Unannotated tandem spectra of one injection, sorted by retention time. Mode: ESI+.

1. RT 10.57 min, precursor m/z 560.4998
560.4996:100 557.4522:9 303.1806:8 558.4515:6 177.1038:2 121.0729:2 301.1997:1 123.0883:1 93.0364:1 179.0844:1 133.0739:1 302.2704:1 543.4816:1 259.1533:1 185.1090:1 307.1837:1 79.0191:1 431.3296:1 501.3879:1 149.0712:1 319.2113:1 435.3346:1 502.2824:1 119.0554:1 558.5234:1 122.0755:1 219.1618:1 196.0741:1

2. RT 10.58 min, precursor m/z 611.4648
611.4639:100 355.2149:21 609.4839:6 356.2191:6 340.3097:3 608.6731:3 357.2266:3 609.3380:2 284.2450:1 325.1970:1 592.6081:1 352.3856:1 237.0898:1 609.6782:1 296.3176:1 608.4720:1

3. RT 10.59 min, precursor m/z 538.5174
264.2535:100 265.2582:23 282.2654:17 252.2532:12

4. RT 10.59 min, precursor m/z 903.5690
625.2661:100 903.5681:84 626.2697:39 538.2550:36 565.2435:31 885.5596:26 607.2545:19 886.5603:19 537.2460:18 581.2784:13 539.2578:12 624.2590:12 503.2407:12 566.2459:11 521.2491:9 627.2742:8 608.2598:8 887.5674:5 582.2783:5 606.2482:5

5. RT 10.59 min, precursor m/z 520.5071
264.2532:100 282.2641:22 252.2542:17 265.2585:12 518.4568:9 265.0912:8 517.3724:7 277.1268:7 123.0123:6 97.0328:6 283.2686:6 280.2496:6 121.0333:5 95.0536:5 518.3832:5 502.4997:5 520.5049:5 517.3358:5 181.0672:5 266.2617:4 291.1082:4 256.2513:4 291.1536:4 111.0502:4

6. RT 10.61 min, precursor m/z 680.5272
680.5276:100 424.2802:30 616.5276:28 399.2443:17 360.2790:15 617.5308:13 425.2830:9 362.2954:5 361.2836:4 677.5286:4 678.5324:3 138.0260:3 400.2471:3 618.5424:3 383.2505:2 427.2382:2 545.4879:2 677.4508:2 325.2010:2 339.2206:2 123.0126:1 623.4653:1 426.2931:1 166.0612:1

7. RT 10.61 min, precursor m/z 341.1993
341.1985:100 339.1806:23 209.0597:8 95.0525:7 283.1933:5 253.1293:5 323.1953:5

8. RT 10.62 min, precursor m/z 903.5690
625.2667:100 903.5698:77 538.2552:34 565.2430:32 626.2715:31 885.5687:23 537.2462:19 607.2520:17 581.2746:14 591.2565:13 624.2607:11 901.6708:11 503.2409:11 901.5590:10 627.2760:10 886.5774:9 901.6272:9 608.2526:7 623.2759:7 522.2560:7 547.2393:7 521.2663:7 609.2560:7 566.2447:6 504.2542:6 539.2569:6 606.2470:6 592.2640:6

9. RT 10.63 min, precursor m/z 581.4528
327.2199:100 581.4540:91 579.4409:22 323.1854:21 325.2029:20 459.3792:18 328.2230:14 578.5880:11 269.1727:9 282.2652:9 537.4574:8 578.4584:8 578.6582:8 579.3145:7 579.3497:6 579.5944:5 147.0934:4 123.0145:4

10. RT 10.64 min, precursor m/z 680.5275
680.5269:100 424.2793:42 616.5281:34 360.2766:19 617.5287:13 425.2854:10 677.4538:9 678.4611:6 362.2921:6 677.5371:6 678.5273:5 361.2826:4 545.4944:3 423.3024:3 615.4928:2 426.2752:2 618.5322:2 609.4854:2 325.2047:2 399.2385:2 138.0235:2

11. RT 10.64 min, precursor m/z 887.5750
609.2700:100 591.2604:84 887.5735:63 610.2767:40 592.2621:30 608.2625:30 549.2466:13 869.5670:9 611.2767:9 593.2687:9 531.2373:8 559.2334:7 550.2534:6 548.2397:6 870.5618:6 532.2384:4 885.5557:4

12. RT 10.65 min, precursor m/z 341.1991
341.1990:100 339.2047:13 339.1749:13 183.0418:11 177.0678:9 209.0588:9 181.0268:5 253.1296:5 294.1325:5 205.1006:5

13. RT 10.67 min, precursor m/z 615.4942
615.4952:100 613.4778:31 357.2293:8 612.5079:6 341.1994:5 612.4697:4 359.2170:3 613.3588:2 555.4396:2 181.0598:2 237.0900:2 355.2122:1 342.2049:1

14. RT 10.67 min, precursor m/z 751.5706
751.5731:100 749.5584:3 597.4515:2 469.3127:2 748.5666:2 749.5051:2 515.4092:1 686.5437:1 419.2502:1 515.3727:1 369.3419:1 685.5295:1 384.3749:1 598.4620:1 251.1584:1 147.0923:1 361.2692:1 323.1386:1 399.2055:1 265.0954:1 435.3414:1 389.2981:1 195.1161:1 107.0552:1 366.2678:1 210.1665:1 347.2094:1 615.4930:1

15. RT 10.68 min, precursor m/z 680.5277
680.5251:100 616.5276:32 424.2792:32 677.4561:15 677.5319:15 617.5313:12 425.2785:11 360.2802:11 678.5424:8 613.5360:7 361.2820:6 678.4586:6 515.4445:3 362.2928:3 614.5417:3 426.2734:2 591.4713:2 665.5065:2 309.1196:2 378.2883:2 423.3065:2 545.4902:2 237.0923:2 399.2471:2 597.4510:2 337.1873:2 618.5228:2 327.2230:2

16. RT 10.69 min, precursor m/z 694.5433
694.5440:100 438.2959:32 630.5424:27 374.2949:15 691.5129:12 439.2967:12 631.5469:11 692.5202:5 375.2988:4 632.5508:3 440.2970:2 152.0446:2 579.3859:2 615.5538:1

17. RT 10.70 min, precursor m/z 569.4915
569.4914:100 179.1214:45 331.2535:14 349.2615:10 95.0530:8 180.1244:8 333.2682:8 332.2560:4 109.0695:3 351.2781:3 350.2676:3 93.0367:3 107.0560:3 193.1365:3 249.1338:2 334.2732:2 81.0341:2 161.1089:2 513.4227:2 83.0514:2 566.6142:2 310.2982:2 313.2461:2 195.0795:2 149.1068:2 315.2171:2 121.0722:2 175.1246:2

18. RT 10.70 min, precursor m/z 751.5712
751.5724:100 597.4467:6 749.5656:5 685.5354:4 389.2935:3 667.5303:3 469.3019:3 748.6021:3 668.5377:3 686.5367:2 598.4454:2 147.0921:2 419.2455:2 387.2906:2 585.4484:2 293.1963:2 161.1127:1 179.0895:1 367.1642:1 694.5419:1 433.2095:1 691.5410:1 349.1966:1 361.2619:1 433.2489:1 384.3604:1 229.0691:1 335.1718:1

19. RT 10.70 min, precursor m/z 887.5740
591.2579:100 609.2711:49 592.2639:39 887.5701:36 884.6340:25 610.2734:19 608.2569:18 885.6401:18 559.2268:17 531.2353:15 869.5550:13 593.2648:11 885.5573:9 549.2525:9 870.5667:7 818.6135:7 532.2316:7 560.2410:7 885.7305:5 759.5047:5 553.2548:4

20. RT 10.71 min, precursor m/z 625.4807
625.4805:100 622.0281:74 623.4696:20 623.0309:19 565.4559:16 540.0059:13 566.4617:6 369.2320:5 477.9856:5 297.1915:4 455.9788:4 558.0170:4 351.9524:4 559.4708:3

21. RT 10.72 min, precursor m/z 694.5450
694.5437:100 438.2960:29 630.5427:29 374.2958:17 631.5468:12 439.2976:8 691.5117:7 692.5313:5 440.2970:3 375.2983:3 632.5469:3 579.3950:2 376.3082:2 473.4254:2 560.5112:2 237.0931:1 166.0594:1 393.2898:1 559.4731:1 625.4828:1 423.2357:1 193.0643:1 165.0675:1 614.5473:1

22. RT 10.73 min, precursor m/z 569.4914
569.4921:100 179.1210:18 349.2619:14 331.2539:13 81.0343:12 109.0712:10 566.6185:8 95.0521:8 333.2694:6 513.4193:6 332.2596:6 567.2884:6 121.0717:5 277.2000:5 267.1071:5 123.0526:5 133.0741:5 567.2383:4 107.0561:4 235.1129:4 123.0892:4 566.4502:4 286.2246:4 350.2700:3 165.0681:3 209.0559:3 293.2056:3 311.2632:3

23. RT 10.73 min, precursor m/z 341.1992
341.1994:100 339.1833:11 159.0923:8 209.0574:7 147.0933:7 195.0816:6 281.1201:5

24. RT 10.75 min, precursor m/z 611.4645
611.4636:100 355.2142:21 356.2194:7 609.4831:6 609.3345:2 608.6692:2 325.2021:1 341.1992:1 357.2253:1 609.6718:1

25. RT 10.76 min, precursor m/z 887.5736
591.2596:100 609.2704:52 592.2622:40 887.5708:31 885.5566:18 610.2723:17 608.2610:15 869.5623:13 531.2397:10 593.2646:9 559.2318:9 549.2460:8 870.5654:7 607.2533:7 611.2743:5 548.2390:4

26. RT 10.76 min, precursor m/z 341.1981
341.1986:100 339.1864:20 159.0959:8 155.1196:6 183.0413:6 79.0182:6 167.9686:5 279.1441:5 95.0175:5 192.0487:5 186.2069:5

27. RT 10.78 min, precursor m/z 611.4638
611.4636:100 355.2152:30 356.2179:7 609.4828:2

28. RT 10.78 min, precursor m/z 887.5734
591.2593:100 609.2701:49 592.2629:40 887.5723:25 610.2741:19 608.2627:15 531.2376:11 869.5616:10 885.5582:10 593.2655:9 559.2314:8 549.2475:7 870.5671:7 607.2531:5 532.2408:4

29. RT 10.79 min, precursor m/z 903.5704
591.2593:100 903.5694:49 625.2640:47 592.2638:38 901.5902:30 623.2841:29 869.5581:22 624.2844:21 626.2697:16 563.2633:15 538.2581:13 607.2563:13 885.5551:13 565.2409:13 559.2307:12 531.2407:11 593.2694:10 870.5635:10 886.5637:10 622.2767:10 581.2723:7 532.2483:7 537.2522:7 503.2389:6 609.2670:5 564.2606:5 566.2512:5 627.2637:5

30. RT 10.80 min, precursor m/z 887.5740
591.2597:100 609.2704:45 592.2626:41 887.5721:26 610.2744:19 608.2626:15 531.2357:11 869.5639:10 593.2646:9 559.2341:9 870.5654:7 549.2490:7 820.6315:5 611.2761:5

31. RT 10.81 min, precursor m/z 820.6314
820.6306:100 818.6088:2 817.5809:1 635.5377:1 818.6708:1 759.5226:1 760.5275:1

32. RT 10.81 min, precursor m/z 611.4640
355.0599:100 611.4636:66 356.0605:39 239.0775:38 284.9952:34 299.0487:31 357.0609:23 355.2143:23 609.4811:22 281.0376:21 221.0672:20 149.0199:16 418.9876:15 358.0589:14 300.0518:14 415.0340:13 266.9843:11 285.9945:9 401.9810:9 400.9754:9 344.9676:8 240.0777:8 416.0346:7 167.0337:7 609.3381:7 301.0481:7 286.9918:6 147.0397:6

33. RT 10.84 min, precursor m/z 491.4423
235.1886:100 165.1044:37 151.0866:21 236.1939:19 253.1989:15 249.1705:13 179.1221:11 137.0696:7 113.0625:7 107.0541:6 254.2050:6 95.0166:6 123.0534:5 180.1249:5 97.0324:5 121.0722:4 167.1196:4

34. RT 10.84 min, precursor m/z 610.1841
355.0607:100 299.0491:35 239.0783:34 284.9964:34 356.0609:31 357.0593:21 221.0667:18 281.0373:15 266.9842:14 167.0326:13 415.0294:12 400.9786:12 149.0200:11 418.9906:11 300.0495:9 285.9981:8 147.0413:7 240.0803:6 344.9642:5 286.9953:5 73.0102:5 222.0672:5 225.0261:4 301.0471:4 419.9895:4

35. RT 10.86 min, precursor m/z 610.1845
355.0612:100 284.9958:43 299.0495:41 239.0779:36 356.0625:33 221.0661:27 357.0584:25 149.0190:19 266.9828:17 418.9925:16 281.0355:15 167.0330:14 73.0099:13 300.0508:13 415.0309:12 400.9788:10 285.9966:9 607.4733:9 240.0804:9 608.6732:9 147.0408:8 301.0461:7 222.0679:7 355.2155:6 241.0785:6 344.9701:6 205.0259:6 286.9938:6

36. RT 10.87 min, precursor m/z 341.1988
341.1981:100 339.1797:18 209.0576:8 165.0313:8 339.3355:7 179.0455:7 296.3199:4

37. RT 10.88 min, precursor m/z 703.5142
703.5134:100 591.3876:16 701.5693:11 293.0879:8 701.4678:7 700.5579:6 701.5078:5 592.3842:5 638.5440:3 149.1056:3 147.0925:3 416.2567:3 479.2644:3 551.3310:3 417.2552:2 255.1984:2 133.0741:2 409.3810:2 210.1673:2 97.0687:2 294.0924:2 159.0935:2 640.5493:2 607.3821:1 237.0603:1 461.2494:1 201.1404:1 587.4572:1

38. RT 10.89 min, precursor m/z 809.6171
809.6153:100 807.6163:5 806.6155:4 806.6973:3 807.5715:2 527.3481:2 670.5530:2 279.1124:2 184.0533:2 807.7081:1 123.0900:1 583.2481:1 189.1392:1 738.5585:1 245.0997:1 585.4737:1 671.5583:1 555.2121:1 191.0121:1 197.0596:1 347.2454:1 365.2470:1 303.1039:1 743.6158:1 369.3435:1 765.5767:1 126.0295:1 209.0627:1

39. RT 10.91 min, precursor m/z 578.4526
196.0739:100 578.4542:62 197.0772:10

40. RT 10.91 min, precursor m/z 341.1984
341.1985:100 339.1826:12 147.0919:6 181.0623:5 197.0593:5 204.0404:4 121.0699:4 215.1196:4 197.0955:4

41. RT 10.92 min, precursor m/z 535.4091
535.4086:100 533.4506:40 532.4681:33 533.3499:21 282.2629:20 95.0507:13 285.2071:12 307.1440:10 419.2277:10 193.0608:10 281.2813:10 135.0873:10 533.2727:9 235.0755:9 532.3483:9 393.2188:8 533.2344:8 365.1430:7 177.0636:7 193.0303:7 311.2767:7 261.0583:7 137.0308:6 319.2164:6 475.2338:6 300.3097:6 280.2504:6 175.1255:6

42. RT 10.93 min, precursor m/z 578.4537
196.0741:100 578.4523:55 197.0776:10

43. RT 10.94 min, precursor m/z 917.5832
917.5826:100 639.2809:81 885.5573:48 579.2600:39 886.5621:32 640.2852:31 607.2554:31 580.2628:21 552.2690:14 887.5639:11 608.2579:11 565.2460:10 606.2496:9 799.5557:9 521.2526:8 503.2445:7 641.2855:6 581.2677:6 800.5572:6 858.5762:6 553.2717:5 566.2479:4 621.2758:4 522.2544:3

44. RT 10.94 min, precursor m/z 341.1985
341.1980:100 339.1822:18 187.1275:6 209.0560:6 192.0414:5 105.0400:5 183.0473:4

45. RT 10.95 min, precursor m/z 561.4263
561.4262:100 559.5135:29 559.4630:14 307.1900:13 559.3822:10 558.4579:9 145.0739:4 308.1962:3 197.1176:3 175.1287:3 227.1612:3 188.1288:3 239.1649:3 123.0136:3 119.0572:3 321.2285:2 282.2621:2 298.3368:2 205.0644:2 135.0871:2 559.1286:2 147.0943:2 187.1310:2 133.0762:2 295.1089:2 501.3882:2 93.0368:2 391.2080:2

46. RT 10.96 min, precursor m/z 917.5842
917.5843:100 639.2818:72 885.5568:45 579.2600:39 886.5617:31 640.2855:30 607.2570:29 580.2652:17 552.2716:15 565.2426:13 608.2579:11 887.5634:9 503.2426:9 606.2466:9 799.5546:8 641.2874:8 581.2678:6 521.2529:6 566.2472:6 800.5591:5 858.5706:4 553.2757:4 522.2558:3

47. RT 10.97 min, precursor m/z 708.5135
551.3266:100 607.3909:99 495.2625:79 663.4539:78 608.3935:47 664.4587:38 552.3309:34 496.2663:26 439.1983:16 609.3954:9 665.4597:7 553.3314:6 440.2053:5 497.2696:4

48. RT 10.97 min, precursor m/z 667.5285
667.5271:100 552.3312:10 496.2668:8 664.5349:7 665.5018:4 665.5378:4 495.2656:3 440.2022:3 664.4756:3 553.3350:3 608.3920:3 341.2002:2 600.5330:2 551.3294:2 664.4464:2 665.3911:2 609.3977:2 439.1921:2 665.4525:2 441.2005:2 365.1843:2 497.2786:1 251.1071:1 355.1885:1 333.1219:1 179.0461:1 323.1343:1 197.0557:1

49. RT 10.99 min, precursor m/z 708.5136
551.3267:100 607.3904:97 663.4543:78 495.2625:77 608.3948:41 664.4577:38 552.3303:37 496.2659:26 439.1990:14 609.3972:10 665.4620:9 553.3364:7

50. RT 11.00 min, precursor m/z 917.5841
917.5819:100 639.2809:96 579.2576:41 885.5569:37 640.2866:35 580.2639:23 886.5585:23 607.2505:20 565.2449:15 552.2708:14 887.5590:14 608.2554:12 521.2527:10 581.2661:9 606.2488:9 643.2722:9 799.5612:7 915.6649:7 685.4385:6 553.2759:6 641.2869:6 593.2344:6 254.2353:5 503.2288:5 251.1066:5 465.2280:4 914.7708:4 480.2595:4

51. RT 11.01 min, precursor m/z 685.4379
685.4380:100

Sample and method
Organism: Sarcophyton glaucum
Mass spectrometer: maXis
Method: C18 reverse phase, ESI positive, maXis
Extract: dichloromethane-methanol (1:1)
Setting: marine, 5-30 m depth
Material: soft coral, dried
Data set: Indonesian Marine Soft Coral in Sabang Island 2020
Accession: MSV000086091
